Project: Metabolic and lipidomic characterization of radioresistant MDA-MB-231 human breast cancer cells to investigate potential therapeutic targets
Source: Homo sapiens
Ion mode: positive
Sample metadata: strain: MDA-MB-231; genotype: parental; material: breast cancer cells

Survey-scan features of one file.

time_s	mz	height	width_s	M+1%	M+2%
90	747.0	1.9e4	2	-	-
90	812.5	1.9e4	5	-	-
90	1037.0	1.8e4	5	-	-
90	686.1	1.7e4	6	-	-
90	1041.4	1.7e4	3	83	-
90	1126.8	2.5e4	1	-	-
90	706.4	2.2e4	3	-	-
90	522.6	2.0e4	14	-	-
90	774.0	1.8e4	3	-	-
90	1015.6	1.7e4	1	-	-
90	817.5	2.5e4	5	-	-
90	625.0	2.3e4	6	-	-
90	806.9	2.2e4	5	62	-
90	770.5	2.0e4	4	-	-
90	782.9	2.7e4	1	-	-
90	1009.9	2.4e4	3	-	-
90	799.0	2.2e4	5	-	-
90	596.5	1.7e4	3	-	-
90	1071.5	1.7e4	8	-	-
90	552.4	1.6e4	1	-	-
90	580.4	1.6e4	2	-	-
90	746.3	2.6e4	3	-	-
90	895.8	2.4e4	8	-	-
90	1015.3	2.0e4	6	-	-
90	813.8	2.0e4	9	-	-
90	1168.5	2.0e4	3	83	-
90	565.2	1.7e4	2	-	-
90	595.8	2.7e4	3	-	-
90	1045.0	1.6e4	2	-	-
90	677.0	1.6e4	6	60	-
90	815.0	2.6e4	13	-	-
90	896.5	2.5e4	9	-	-
90	799.6	2.3e4	3	-	-
90	810.5	2.1e4	1	-	-
90	1058.4	1.9e4	2	68	-
90	686.1	2.3e4	4	-	-
90	721.3	2.2e4	5	-	-
90	769.3	1.9e4	4	-	-
90	792.4	1.8e4	11	-	-
91	818.0	2.7e4	1	-	-
91	798.9	2.2e4	12	-	-
91	707.5	2.0e4	4	-	-
91	986.3	1.8e4	5	-	-
91	1085.0	1.6e4	1	79	-
91	721.7	1.6e4	1	-	-
91	734.7	2.8e4	3	-	-
91	814.7	2.8e4	8	-	-
91	578.2	2.3e4	1	-	-
91	833.0	2.2e4	9	-	-
91	758.0	2.1e4	1	-	-
91	704.6	1.9e4	5	-	-
91	809.5	1.9e4	7	-	-
91	776.3	1.9e4	14	-	-
91	1042.4	1.8e4	5	66	-
91	1030.2	1.6e4	3	-	-
91	746.6	3.3e4	3	-	-
91	800.0	2.9e4	5	-	-
91	615.0	2.5e4	10	-	-
91	639.4	2.1e4	16	-	-
91	642.9	2.0e4	5	-	-
91	590.7	2.0e4	3	-	-
91	835.2	1.9e4	7	-	-
91	630.9	1.8e4	6	-	-
91	579.8	1.8e4	4	-	-
91	1033.9	1.8e4	6	-	-
91	1044.5	1.7e4	3	78	-
91	1072.4	1.7e4	8	-	-
91	606.5	1.6e4	7	-	-
91	592.3	3.2e4	1	-	-
91	592.6	3.1e4	4	-	-
91	607.5	2.3e4	2	-	-
91	504.6	2.2e4	9	-	-
91	772.9	2.2e4	3	-	-
91	821.1	2.2e4	7	-	-
91	824.6	2.1e4	2	54	-
91	607.9	2.1e4	4	-	-
91	622.9	2.0e4	8	-	-
91	706.4	1.9e4	5	-	-
91	835.4	1.9e4	7	-	-
91	680.2	1.9e4	6	-	-
91	687.3	1.8e4	2	-	-
91	748.8	1.8e4	1	-	-
91	688.0	1.8e4	2	64	-
91	1040.3	1.7e4	5	-	-
91	671.3	1.6e4	9	-	-
91	754.6	1.6e4	6	-	-
91	818.1	3.1e4	2	-	-
91	816.6	3.0e4	7	-	-
91	610.4	2.9e4	2	-	-
91	795.6	2.6e4	1	-	-
91	585.0	2.5e4	6	57	-
91	624.9	2.5e4	8	-	-
91	783.9	2.5e4	7	-	-
91	832.8	2.5e4	14	-	-
91	625.0	2.4e4	5	-	-
91	598.6	2.3e4	3	-	-
91	895.2	2.3e4	13	-	-
91	832.9	2.3e4	8	-	-
91	1014.8	2.2e4	1	-	-
91	1006.9	2.1e4	1	-	-
91	748.4	2.1e4	11	-	-
91	843.2	2.1e4	6	-	-
91	598.8	2.0e4	1	-	-
91	775.4	2.0e4	3	-	-
91	597.9	2.0e4	11	-	-
91	1008.4	1.9e4	3	-	-
91	1039.9	1.8e4	11	-	-
91	831.1	1.8e4	2	-	-
91	798.3	1.8e4	2	-	-
91	562.6	1.7e4	2	-	-
91	835.9	1.7e4	13	-	-
91	687.1	1.7e4	7	-	-
91	1064.0	1.7e4	1	-	-
91	550.9	1.6e4	2	-	-
91	657.3	1.6e4	3	-	-
91	608.4	3.0e4	2	-	-
91	810.5	2.2e4	8	-	-
91	583.2	1.8e4	2	-	-
91	640.5	1.7e4	1	-	-
91	564.2	2.8e4	6	-	-
91	579.5	2.3e4	8	42	-
91	718.6	3.0e4	4	-	-
91	758.1	2.8e4	3	-	-
91	615.0	2.0e4	7	-	-
92	815.3	2.6e4	2	-	-
92	593.9	2.3e4	2	-	-
92	625.8	2.0e4	7	-	-
92	611.4	3.0e4	3	-	-
92	600.4	1.8e4	3	-	-
92	791.0	1.7e4	3	-	-
92	597.1	1.7e4	9	-	-
92	816.9	2.9e4	9	-	-
92	768.5	2.6e4	6	-	-
92	796.8	2.3e4	9	-	-
92	811.5	2.1e4	10	-	-
92	1169.6	1.9e4	2	-	-
92	835.0	1.8e4	2	-	-
92	794.3	1.7e4	4	-	-
92	1072.7	1.7e4	8	-	-
92	576.4	3.0e4	6	-	-
92	1013.9	2.3e4	1	-	-
92	532.2	2.3e4	4	-	-
92	508.7	2.1e4	4	-	-
92	564.5	1.8e4	2	-	-
92	809.6	1.8e4	6	-	-
92	763.5	1.6e4	2	-	-
92	842.8	1.6e4	2	-	-
92	593.1	3.1e4	5	-	-
92	747.6	2.7e4	6	-	-
92	775.2	2.3e4	6	-	-
92	797.4	1.8e4	8	-	-
92	613.8	1.8e4	3	-	-
92	627.7	1.7e4	5	-	-
92	792.6	2.1e4	8	-	-
92	504.6	2.1e4	3	-	-
92	677.2	2.1e4	3	-	-
92	822.5	2.0e4	9	-	-
92	596.4	1.8e4	1	-	-
92	1041.4	1.7e4	1	-	-
92	780.6	1.7e4	3	78	-
92	762.5	3.5e4	5	-	-
92	592.2	2.5e4	6	-	-
92	704.5	2.4e4	3	-	-
92	774.2	1.9e4	5	-	-
92	706.8	1.8e4	3	-	-
92	810.6	2.6e4	1	-	-
92	585.2	2.5e4	5	-	-
92	768.5	2.2e4	3	-	-
92	623.1	2.2e4	9	-	-
92	600.8	2.0e4	7	63	-
92	777.0	1.8e4	12	68	-
93	733.5	3.1e4	7	-	-
93	758.3	2.9e4	2	-	-
93	1039.1	2.0e4	5	-	-
93	826.1	1.8e4	2	-	-
93	796.4	2.3e4	10	-	-
93	598.7	2.2e4	16	-	-
93	719.4	2.1e4	3	-	-
93	626.9	2.3e4	6	62	-
93	783.2	2.0e4	4	-	-
93	822.1	1.9e4	8	-	-
93	895.9	1.9e4	1	68	-
93	1036.7	1.7e4	6	-	-
93	592.8	3.3e4	6	-	-
93	746.8	2.2e4	2	-	-
93	735.6	1.8e4	7	-	-
93	836.5	1.8e4	4	-	-
93	1058.6	1.7e4	1	-	-
93	1041.7	1.7e4	5	-	-
93	590.8	1.7e4	3	-	-
93	823.8	1.8e4	10	-	-
93	825.2	1.7e4	8	-	-
93	594.3	3.0e4	4	-	-
93	834.1	2.4e4	2	-	-
93	718.8	2.0e4	1	-	-
93	944.2	1.8e4	6	-	-
93	746.5	3.4e4	6	-	-
93	703.4	3.0e4	6	-	-
93	759.7	2.9e4	9	-	-
93	798.4	2.4e4	4	-	-
93	613.2	2.4e4	4	-	-
93	640.8	2.0e4	7	-	-
93	536.9	1.8e4	1	-	-
93	598.6	1.8e4	3	-	-
93	576.3	2.4e4	6	-	-
93	577.1	2.2e4	1	-	-
93	706.5	2.1e4	9	-	-
93	612.3	2.0e4	5	-	-
93	812.5	2.0e4	8	72	-
93	896.2	2.0e4	6	-	-
93	730.5	1.8e4	7	-	-
94	817.8	2.9e4	5	-	-
94	508.7	2.5e4	2	-	-
94	1014.5	2.4e4	1	-	-
94	563.9	2.2e4	4	-	-
94	565.0	1.8e4	7	-	-
94	814.2	2.1e4	4	-	-
94	1055.6	1.8e4	11	-	-
94	797.4	1.7e4	8	-	-
94	748.6	2.7e4	5	46	-
94	774.8	2.5e4	4	-	-
94	1168.3	2.3e4	3	-	-
94	797.8	1.9e4	2	-	-
94	832.0	1.7e4	0	-	-
94	633.1	1.7e4	5	-	-
94	640.2	1.6e4	2	-	-
94	642.3	1.6e4	1	-	-
94	595.4	3.0e4	5	-	-
94	609.9	3.0e4	8	-	-
94	594.2	2.7e4	1	-	-
94	790.3	2.2e4	7	-	-
94	611.7	2.2e4	2	-	-
94	821.2	2.1e4	7	-	-
94	485.0	1.7e4	1	-	-
94	703.9	1.6e4	2	-	-
94	719.4	1.6e4	2	-	-
94	609.7	3.0e4	9	-	-
94	766.5	2.0e4	2	-	-
94	1069.9	1.8e4	1	75	-
94	565.1	1.6e4	8	-	-
94	707.6	1.6e4	7	-	-
94	617.0	2.8e4	3	-	-
94	985.5	2.5e4	2	77	-
94	770.6	2.5e4	4	54	-
94	576.9	2.4e4	4	-	-
94	1038.0	1.9e4	6	59	-
94	623.8	1.9e4	3	-	-
94	537.1	1.8e4	6	-	-
94	812.7	1.7e4	4	-	-
94	797.8	1.7e4	4	-	-
94	686.4	1.6e4	3	-	-
94	816.1	2.5e4	8	-	-
94	831.6	2.2e4	4	-	-
94	809.1	2.0e4	7	-	-
94	815.4	1.9e4	2	-	-
94	806.0	1.7e4	2	-	-
94	746.7	3.5e4	2	46	-
94	578.2	3.2e4	2	-	-
94	721.3	2.5e4	3	-	-
94	627.0	2.3e4	8	-	-
94	794.5	2.0e4	2	-	-
94	1062.1	1.8e4	1	-	-
95	808.7	3.1e4	6	-	-
95	590.5	2.0e4	2	-	-
95	777.5	1.8e4	2	-	-
95	615.9	1.8e4	3	-	-
95	592.1	1.7e4	3	-	-
95	608.9	3.5e4	17	-	-
95	822.7	2.4e4	7	-	-
95	598.9	2.2e4	11	-	-
95	806.4	1.9e4	6	-	-
95	835.3	1.7e4	3	-	-
95	607.4	1.7e4	2	-	-
95	780.5	1.6e4	5	-	-
95	789.5	3.4e4	6	54	-
95	614.6	2.1e4	1	-	-
95	596.8	2.0e4	7	-	-
95	686.1	1.9e4	8	-	-
95	629.2	1.6e4	2	-	-
95	807.5	2.4e4	4	-	-
95	1035.3	2.0e4	5	-	-
95	707.6	2.0e4	11	-	-
95	627.3	1.9e4	4	-	-
95	631.1	1.8e4	3	-	-
95	685.2	1.7e4	6	-	-
95	687.1	1.7e4	2	-	-
95	734.8	3.0e4	1	-	-
95	613.1	2.0e4	5	-	-
95	985.8	2.0e4	4	-	-
95	593.9	2.7e4	2	-	-
95	628.1	2.4e4	2	-	-
95	747.6	1.7e4	7	-	-
95	768.6	2.4e4	2	-	-
95	616.9	2.3e4	8	52	-
95	744.4	2.3e4	9	-	-
95	810.4	2.2e4	7	63	-
95	585.3	1.7e4	1	-	-
95	684.2	2.0e4	6	-	-
95	616.3	1.9e4	2	64	-
95	772.3	1.9e4	2	-	-
95	795.6	1.8e4	5	-	-
95	775.6	1.8e4	8	-	-
95	813.6	1.7e4	4	-	-
95	719.8	1.6e4	2	-	-
95	825.4	1.6e4	3	-	-
95	645.4	1.6e4	3	-	-
96	721.4	2.7e4	10	-	-
96	623.2	2.7e4	7	-	-
96	816.3	2.7e4	2	-	-
96	703.5	2.4e4	3	-	-
96	629.0	2.3e4	3	-	-
96	1040.5	2.1e4	4	-	-
96	703.8	2.1e4	1	-	-
96	1072.1	2.0e4	6	-	-
96	782.9	2.0e4	2	-	-
96	1034.7	1.9e4	10	-	-
96	481.7	1.6e4	2	-	-
96	594.2	3.4e4	7	-	-
96	782.7	3.2e4	4	74	-
96	562.6	2.0e4	1	-	-
96	643.2	1.7e4	5	-	-
96	774.7	3.1e4	2	-	-
96	758.1	2.8e4	2	-	-
96	840.8	1.7e4	4	-	-
96	704.9	1.6e4	3	-	-
96	592.4	2.8e4	9	-	-
96	607.8	1.9e4	4	-	-
96	590.9	1.9e4	4	-	-
96	814.4	1.8e4	4	-	-
96	1168.0	1.6e4	1	-	-
96	793.6	1.6e4	1	-	-
96	609.5	2.7e4	8	-	-
96	625.1	2.5e4	7	-	-
96	615.1	2.4e4	8	-	-
96	833.2	2.1e4	3	-	-
96	772.5	2.0e4	8	-	-
96	766.3	1.9e4	7	-	-
96	1169.4	1.8e4	4	-	-
96	763.5	1.7e4	3	-	-
96	670.5	1.6e4	5	-	-
96	576.9	2.7e4	2	-	-
96	706.5	2.5e4	7	-	-
96	625.0	2.1e4	4	-	-
96	684.2	2.0e4	5	-	-
96	1062.9	1.8e4	2	-	-
96	791.4	1.7e4	7	-	-
96	944.1	1.7e4	8	-	-
96	747.5	2.4e4	6	-	-
96	576.4	2.2e4	4	-	-
96	585.1	2.2e4	7	-	-
96	806.3	2.1e4	11	-	-
96	794.2	2.0e4	2	-	-
96	784.0	2.0e4	5	-	-
96	811.6	1.9e4	11	-	-
96	831.1	1.7e4	10	-	-
96	579.4	2.6e4	3	-	-
96	508.6	2.4e4	4	-	-
96	815.3	2.3e4	3	-	-
96	592.1	2.1e4	3	-	-
96	1035.6	1.9e4	9	-	-
96	1100.7	1.6e4	1	-	-
97	578.0	2.4e4	5	-	-
97	564.2	2.2e4	3	-	-
97	616.2	1.9e4	1	-	-
97	735.7	1.8e4	2	-	-
97	1072.6	1.8e4	7	-	-
97	504.6	1.7e4	7	-	-
97	824.4	1.7e4	8	-	-
97	722.4	1.6e4	4	-	-
97	608.4	2.8e4	2	-	-
97	607.2	2.3e4	4	-	-
97	792.7	2.2e4	2	-	-
97	719.6	1.9e4	8	-	-
97	685.0	2.2e4	7	-	-
97	676.2	2.0e4	2	57	-
97	1038.6	1.9e4	9	79	-
97	1042.8	1.8e4	3	-	-
97	1009.4	3.5e4	10	-	-
97	823.0	2.3e4	7	-	-
97	626.6	2.0e4	4	-	-
97	522.8	1.9e4	9	-	-
97	614.8	1.7e4	1	-	-
97	789.9	2.8e4	4	-	-
97	625.0	2.4e4	7	-	-
97	794.5	2.0e4	9	-	-
97	824.6	1.9e4	2	-	-
97	897.0	1.6e4	3	-	-
97	895.3	1.6e4	7	-	-
97	758.2	3.4e4	4	-	-
97	810.6	2.5e4	6	-	-
97	578.2	2.4e4	2	-	-
97	626.2	1.8e4	2	-	-
98	784.3	3.0e4	2	-	-
98	809.7	2.1e4	4	-	-
98	596.0	2.1e4	1	-	-
98	759.8	3.5e4	3	-	-
98	609.3	3.1e4	4	-	-
98	608.8	3.0e4	1	-	-
98	720.2	2.9e4	1	-	-
98	576.4	2.8e4	11	-	-
